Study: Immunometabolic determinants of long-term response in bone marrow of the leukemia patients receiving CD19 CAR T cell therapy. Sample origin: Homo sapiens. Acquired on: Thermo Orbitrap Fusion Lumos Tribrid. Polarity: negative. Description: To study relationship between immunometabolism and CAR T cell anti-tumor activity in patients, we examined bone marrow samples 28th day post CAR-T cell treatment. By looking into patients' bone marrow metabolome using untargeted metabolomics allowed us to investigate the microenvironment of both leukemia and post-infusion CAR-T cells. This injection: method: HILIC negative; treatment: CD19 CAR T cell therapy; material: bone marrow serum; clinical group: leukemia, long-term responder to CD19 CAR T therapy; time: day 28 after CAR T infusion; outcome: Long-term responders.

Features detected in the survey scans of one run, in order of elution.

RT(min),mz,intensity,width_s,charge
9.14,383.1197,8.3e4,4,-
9.14,285.0729,7.3e4,2,-
9.15,293.1759,7.9e5,14,1
9.15,141.0669,1.6e5,2,-
9.15,221.1547,1.6e5,13,1
9.15,215.0672,1.1e5,2,-
9.15,334.1257,1.0e5,2,-
9.15,241.1170,8.1e4,5,-
9.16,159.1139,3.7e5,5,1
9.17,171.0412,4.2e5,2,-
9.17,155.0017,4.1e5,47,-
9.17,211.0336,1.6e5,3,-
9.17,329.0121,9.0e4,2,-
9.18,128.0353,3.5e5,3,-
9.18,256.0939,3.5e5,2,-
9.18,236.1054,2.0e5,13,-
9.18,378.0897,2.0e5,2,-
9.18,242.1762,1.3e5,13,1
9.18,217.0829,1.1e5,2,-
9.18,303.1311,1.0e5,2,-
9.18,416.0455,9.8e4,3,-
9.18,394.0634,9.5e4,2,-
9.19,187.1201,1.9e5,3,-
9.19,309.1709,1.2e5,14,-
9.19,247.0936,8.9e4,3,-
9.20,233.0779,1.0e6,3,1
9.20,196.9943,2.9e5,13,-
9.20,255.0599,2.2e5,2,-
9.21,96.9696,7.4e5,16,1
9.21,178.9727,2.1e5,14,-
9.21,337.0643,1.4e5,3,-
9.21,355.0884,8.5e4,3,-
9.21,282.0708,7.3e4,4,-
9.21,282.9577,7.1e4,3,-
9.22,203.0673,7.6e5,4,-
9.22,260.9757,6.6e4,15,-
9.23,112.9373,1.1e6,2,-
9.23,333.0594,6.6e5,2,1
9.23,339.0923,2.3e5,2,-
9.24,302.0251,2.2e5,3,-
9.24,244.1303,1.6e5,3,-
9.24,315.1675,1.0e5,3,-
9.25,280.0431,6.3e5,3,1
9.25,201.0517,4.0e5,2,1
9.25,241.0443,1.5e5,3,-
9.25,337.1108,1.2e5,3,-
9.25,219.0622,1.1e5,3,-
9.25,189.1245,1.0e5,3,-
9.26,255.1075,9.7e5,3,1
9.26,369.1981,9.4e5,2,1
9.26,293.0633,3.5e5,3,1
9.26,347.2162,2.5e5,3,-
9.26,156.0778,1.9e5,3,-
9.26,114.9330,1.8e5,3,-
9.26,521.3282,1.3e5,2,-
9.26,271.0814,1.2e5,3,-
9.26,174.1014,1.1e5,3,-
9.26,350.1560,1.0e5,3,-
9.26,309.0309,9.7e4,2,-
9.26,331.0129,8.8e4,2,-
9.26,451.2016,8.1e4,2,-
9.27,260.0888,6.0e5,3,1
9.27,230.1147,1.1e5,3,-
9.27,301.1518,8.3e4,2,-
9.27,227.1014,5.8e5,3,1
9.27,233.0779,5.1e5,2,-
9.27,341.1920,4.9e5,2,-
9.27,572.2808,1.7e5,2,-
9.27,259.0223,1.2e5,3,-
9.27,236.0234,1.1e5,2,-
9.27,315.0359,1.1e5,2,-
9.27,241.0862,1.1e5,2,-
9.28,293.0538,5.9e5,3,1
9.28,96.9691,4.1e5,2,-
9.28,265.0476,4.1e5,2,-
9.28,313.1859,2.1e5,2,-
9.28,228.0626,1.5e5,3,-
9.28,320.0627,1.5e5,2,-
9.28,302.0518,1.4e5,2,-
9.28,216.9189,1.4e5,2,-
9.28,146.0953,1.0e5,3,-
9.28,260.8732,9.7e4,2,-
9.28,287.0296,9.6e4,2,-
9.28,246.0732,9.1e4,3,-
9.28,445.1842,7.0e4,3,-
9.29,369.0393,7.2e5,3,-
9.29,223.0459,2.2e5,3,-
9.29,114.0275,2.2e5,2,-
9.30,133.0142,8.0e5,5,1
9.30,470.6696,6.1e5,2,2
9.30,111.0088,3.2e5,4,1
9.30,88.9881,1.8e5,4,-
9.30,113.0213,1.8e5,4,-
9.30,173.0092,7.4e4,7,-
9.31,79.9573,5.1e5,3,-
9.31,252.9148,4.3e5,2,-
9.31,97.9593,4.2e5,2,-
9.31,196.9316,3.6e5,2,-
9.31,176.9170,2.9e5,2,-
9.31,195.9268,2.7e5,2,-
9.31,194.0387,2.1e5,3,-
9.31,176.9337,1.9e5,2,-
9.31,158.9391,1.7e5,7,-
9.31,314.8770,1.4e5,3,-
9.31,175.9370,1.3e5,2,-
9.31,265.9194,1.3e5,2,-
9.31,115.0036,1.1e5,13,-
9.31,330.8420,9.6e4,3,-
9.31,118.9986,9.0e4,4,-
9.31,292.8954,8.0e4,2,-
9.31,103.0037,6.6e4,23,-
9.32,114.0276,1.9e5,2,-
9.33,336.8589,3.8e5,4,-
9.33,218.9052,1.9e5,4,-
9.33,209.0303,9.5e4,11,-
9.34,189.0518,3.9e5,3,-
9.34,275.0885,3.3e5,2,-
9.34,251.0320,2.8e5,4,-
9.34,238.8915,2.4e5,3,-
9.34,251.0785,1.2e5,2,-
9.34,358.8407,1.2e5,2,-
9.34,178.9632,1.1e5,8,-
9.34,293.0450,9.6e4,2,-
9.34,283.1048,9.2e4,5,-
9.34,310.0539,6.6e4,3,-
9.35,132.0302,3.6e5,6,1
9.35,195.0504,2.8e5,11,-
9.35,260.8733,2.5e5,4,-
9.35,253.0323,2.3e5,3,-
9.35,146.0458,1.5e5,7,-
9.35,332.1102,1.1e5,3,-
9.35,287.0296,1.1e5,4,-
9.35,269.0891,6.8e4,3,-
9.35,155.0462,6.5e4,18,-
9.36,227.1014,4.3e5,5,1
9.36,299.1701,2.5e5,4,1
9.36,319.0634,1.7e5,4,-
9.36,145.0619,1.6e5,6,-
9.36,273.0139,1.2e5,4,-
9.36,255.1075,1.1e5,5,-
9.36,327.1765,9.3e4,4,-
9.36,93.0458,7.8e4,5,-
9.36,261.0728,7.3e4,3,-
9.36,471.1614,6.9e4,2,-
9.36,213.0856,6.9e5,5,1
9.36,318.0943,4.7e5,2,-
9.36,305.0478,2.7e5,4,1
9.36,285.1544,2.0e5,4,1
9.36,265.0570,8.8e4,5,-
9.37,302.1471,3.5e5,2,-
9.37,200.9451,1.6e5,5,-
9.37,96.9762,1.4e5,22,-
9.37,251.0414,1.3e5,5,-
9.37,238.9009,9.2e4,5,-
9.37,324.1291,9.1e4,2,-
9.37,289.0718,7.9e4,4,-
9.37,156.9975,7.4e4,22,-
9.38,96.9696,6.4e5,28,-
9.38,232.9247,2.4e5,4,-
9.38,166.9837,1.1e5,22,-
9.38,295.0888,8.8e4,5,-
9.39,274.1409,5.6e5,3,1
9.39,353.0596,3.9e5,2,-
9.39,296.1228,2.2e5,2,-
9.39,128.0353,9.5e4,5,-
9.39,247.0571,8.7e4,3,-
9.39,229.0466,7.6e4,3,-
9.39,375.0416,6.7e4,3,-
9.40,446.1531,7.1e4,2,-
9.41,260.1251,2.4e5,3,-
9.41,360.1164,1.4e5,3,-
9.41,282.1071,9.5e4,3,-
9.41,389.1316,7.6e4,2,-
9.42,318.0201,1.0e6,4,1
9.42,73.0294,6.2e5,12,-
9.42,175.0183,2.8e5,3,-
9.42,400.0233,1.1e5,4,-
9.42,177.0340,9.1e4,4,-
9.42,415.9876,8.6e4,2,-
9.42,394.0057,8.5e4,3,-
9.42,143.0462,7.0e4,4,-
9.43,358.9658,1.5e5,4,-
9.43,380.9474,1.0e5,4,-
9.44,120.0124,6.7e5,4,1
9.44,151.9845,1.2e5,4,-
9.44,523.0048,1.2e5,4,-
9.44,501.0229,1.2e5,3,-
9.44,74.0069,1.1e5,4,-
9.44,336.9847,1.1e5,7,-
9.44,544.9870,7.2e4,4,-
9.45,358.9759,1.6e5,7,-
9.45,161.0932,8.4e4,5,-
9.45,341.9661,8.3e4,17,-
9.45,343.0017,3.6e5,9,1
9.45,380.9578,1.8e5,8,-
9.46,425.0051,6.5e4,9,-
9.49,368.0592,7.9e5,3,1
9.49,390.0413,2.2e5,3,1
9.49,412.0235,1.2e5,3,-
9.51,73.0294,6.1e5,7,-
9.52,425.0811,2.1e5,3,1
9.52,447.0631,8.6e4,3,-
9.53,337.1081,1.8e5,2,2
9.54,231.9786,2.4e5,41,-
9.55,154.9474,2.0e5,15,-
9.56,172.9579,8.9e5,15,-
9.56,307.1513,7.1e4,5,-
9.58,196.9943,1.4e5,16,-
9.58,174.9541,1.1e5,15,-
9.59,232.9247,3.7e5,14,-
9.59,178.9727,1.9e5,20,-
9.59,282.9577,1.1e5,12,-
9.60,208.9346,2.4e5,13,-
9.60,210.9314,9.8e4,13,-
9.60,286.9508,7.4e4,13,-
9.60,286.9119,6.5e4,10,-
9.61,194.9887,1.1e5,20,-
9.61,260.9757,7.5e4,15,-
9.62,240.8708,1.2e5,54,-
9.62,223.0200,1.2e5,20,-
9.62,323.1462,1.2e5,3,-
9.62,254.9607,9.3e4,18,-
9.62,173.9575,9.2e4,15,-
9.62,299.0299,8.6e4,16,-
9.62,238.8701,8.3e4,16,-
9.62,234.8722,8.1e4,15,-
9.63,141.0202,9.5e4,22,-
9.63,237.8712,7.8e4,15,-
9.64,292.8916,7.3e4,14,-
9.65,299.0062,1.1e5,19,1
9.73,132.9963,7.7e4,10,-
9.75,290.0883,6.7e4,5,-
9.78,260.9632,1.1e5,23,-
9.79,277.0354,6.8e4,17,-
9.80,187.0100,1.1e5,12,-
9.80,261.0287,9.8e4,9,-
9.81,236.9924,9.2e5,14,1
9.81,485.0495,2.6e5,6,-
9.81,318.9830,2.2e5,8,1
9.81,486.0509,1.4e5,6,-
9.81,487.0480,1.3e5,6,1
9.81,305.0205,1.3e5,12,-
9.81,336.9937,1.2e5,6,-
9.81,445.0346,9.2e4,9,-
9.81,397.0093,8.8e4,6,1
9.81,403.0408,7.4e4,7,1
9.81,313.0269,7.3e4,6,-
9.82,460.9950,1.4e5,6,-
9.82,425.0409,1.3e5,9,-
9.82,184.0103,1.2e5,10,-
9.82,285.0262,1.2e5,16,-
9.82,376.9873,8.9e4,11,1
9.82,329.0218,8.5e4,5,1
9.82,461.9961,7.7e4,6,-
9.82,254.9974,7.6e4,10,-
9.82,157.0359,6.5e4,10,-
9.84,73.0295,6.5e5,24,-
9.84,303.0225,5.2e5,11,1
9.84,359.0150,2.0e5,16,1
9.84,159.0150,1.2e5,10,-
9.84,400.9862,1.0e5,10,-
9.84,462.9928,7.6e4,7,-
9.84,297.1532,6.7e4,19,-
9.85,283.0286,8.5e5,16,1
9.85,285.9895,3.5e5,16,1
9.85,203.0294,3.2e5,11,1
9.85,238.9814,1.0e5,17,1
9.85,201.9576,9.2e4,13,-
9.85,320.9720,8.0e4,12,-
9.85,231.0362,7.5e4,14,-
9.85,385.0258,6.6e4,14,1
9.86,254.9486,1.8e5,17,-
9.86,374.9875,1.7e5,16,1
9.87,178.9602,7.1e4,19,-
9.92,410.9544,1.6e5,20,1
9.92,365.0319,1.4e5,22,-
9.94,73.0297,5.9e5,2,-
9.95,124.1219,9.0e5,29,-
9.96,121.0295,2.5e5,130,-
9.96,350.9329,1.3e5,19,1
9.97,432.9361,7.1e4,19,-
10.00,73.0295,6.2e5,6,-
10.09,73.0295,6.1e5,6,-
10.09,234.9758,4.3e5,157,-
10.10,215.9600,1.1e5,57,-
10.18,268.9421,4.7e5,56,1
10.18,314.9787,1.8e5,125,1
10.18,233.9785,1.7e5,115,-
10.18,210.9100,9.4e4,47,-
10.18,208.9308,7.0e4,47,-
10.19,191.0198,3.4e5,55,-
10.20,195.0448,7.9e5,180,1
10.20,208.9210,1.2e5,55,-
10.24,230.9802,1.7e5,114,-
10.32,73.0294,6.2e5,11,-
10.42,396.9818,6.9e4,49,1
10.43,73.0295,6.3e5,6,-
10.45,89.0263,2.0e5,24,-
10.49,112.9890,1.4e5,11,-
10.59,124.1220,7.8e5,2,-
10.59,73.0296,6.0e5,2,-
10.67,73.0294,6.4e5,12,-
10.67,115.0400,1.8e5,21,-
10.67,87.0087,1.7e5,8,-
10.67,236.9713,1.6e5,156,-
10.67,124.0404,1.2e5,124,-
10.70,124.0404,1.2e5,18,-
10.71,96.9699,2.2e5,3,-
10.73,141.0202,7.3e4,127,-
10.76,101.0244,2.3e5,9,-
10.78,101.0247,2.0e5,5,-
10.79,242.9664,9.3e4,63,-
10.86,73.0294,6.3e5,7,-
10.86,240.9696,1.6e5,67,-
10.87,89.0226,6.8e4,14,-
10.98,87.0087,1.7e5,33,-
10.98,352.9282,8.1e4,60,-
10.99,73.0294,6.6e5,9,-
11.01,220.9959,1.5e5,48,-
11.02,375.9958,7.0e4,44,-
11.05,217.0087,8.8e4,46,-
11.05,247.0136,8.1e4,93,-
11.06,374.9923,6.3e5,43,-
11.06,299.0061,6.0e5,83,1
11.06,276.9419,1.1e5,238,-
11.06,456.9958,1.7e5,44,1
11.06,217.0151,6.6e4,50,-
11.07,381.0093,2.1e5,85,-
11.07,122.0247,8.1e4,220,-
11.08,202.9874,6.9e4,60,-
11.09,390.9648,2.3e5,66,1
11.09,217.0125,1.0e5,39,-
11.12,143.0713,9.2e4,237,-
11.15,174.9925,1.1e5,66,-
11.21,119.0349,2.1e5,33,-
11.22,73.0294,6.4e5,5,-
11.25,121.0295,2.4e5,20,-
11.31,129.0557,2.1e5,41,-
11.45,129.0557,2.2e5,12,-
11.54,101.0244,2.4e5,15,-
11.55,124.0404,1.3e5,36,-
11.57,121.0295,2.6e5,16,-
11.58,124.1219,7.8e5,217,-
11.58,119.0349,2.0e5,3,-
11.59,73.0294,6.6e5,6,-
11.63,151.0708,8.6e4,315,-
11.64,101.0244,2.5e5,12,-
11.69,121.0295,2.7e5,9,-
11.70,115.0400,2.0e5,47,-
11.70,124.0404,1.2e5,54,-
11.72,73.0294,7.1e5,7,-
11.73,87.0087,1.8e5,28,-
11.75,248.9604,1.1e5,52,-
11.80,101.0244,2.3e5,71,-
11.83,121.0295,2.8e5,23,-
11.88,73.0294,7.7e5,11,-
11.96,171.1027,3.9e5,391,-
11.96,87.0087,1.8e5,192,-
11.99,178.9727,9.7e4,80,-
12.05,223.0200,1.2e5,115,-
12.08,127.0012,9.5e4,170,-
12.09,96.9696,2.5e5,68,-
12.09,305.0232,1.3e5,69,-
12.09,132.8678,9.4e4,73,-
12.09,134.8652,6.8e4,58,-
12.15,171.0275,1.2e5,86,-
12.20,217.0266,7.3e4,86,-
12.21,299.0298,1.1e5,71,-
12.24,121.0295,2.6e5,6,-
12.32,73.0294,7.9e5,17,-
12.35,273.8911,6.8e4,59,-
12.35,295.0048,6.6e4,79,-
12.36,116.9285,1.0e6,19,-
12.38,96.9762,8.4e4,137,-
12.41,286.9508,1.0e5,62,-
12.73,73.0296,7.7e5,2,-
12.84,236.9528,9.7e4,116,-
12.90,336.9100,1.1e5,129,-
12.97,272.8832,1.3e5,78,-
13.17,73.0296,7.7e5,2,-
13.20,194.9059,5.6e5,89,-
13.24,93.0094,9.5e4,5,-
13.26,286.9120,3.2e5,102,-
13.26,288.9090,1.4e5,102,-
13.26,195.9058,9.3e4,67,-
13.31,210.9315,2.8e5,121,-
13.34,250.9816,1.0e5,125,-
13.35,370.8689,1.2e5,95,-
13.42,233.9243,3.0e5,116,-
13.42,374.8947,2.3e5,117,-
13.43,209.9341,7.5e4,113,-
13.46,292.8915,8.2e5,109,-
13.46,294.8884,1.2e5,96,-
13.55,208.9346,6.8e5,129,-
13.56,311.9017,8.1e4,90,-
13.63,293.8911,1.6e5,97,-
13.73,434.8616,1.2e5,90,-
13.74,310.9022,3.7e5,108,-
13.74,334.9386,2.3e5,97,-
13.74,292.9459,2.1e5,115,-
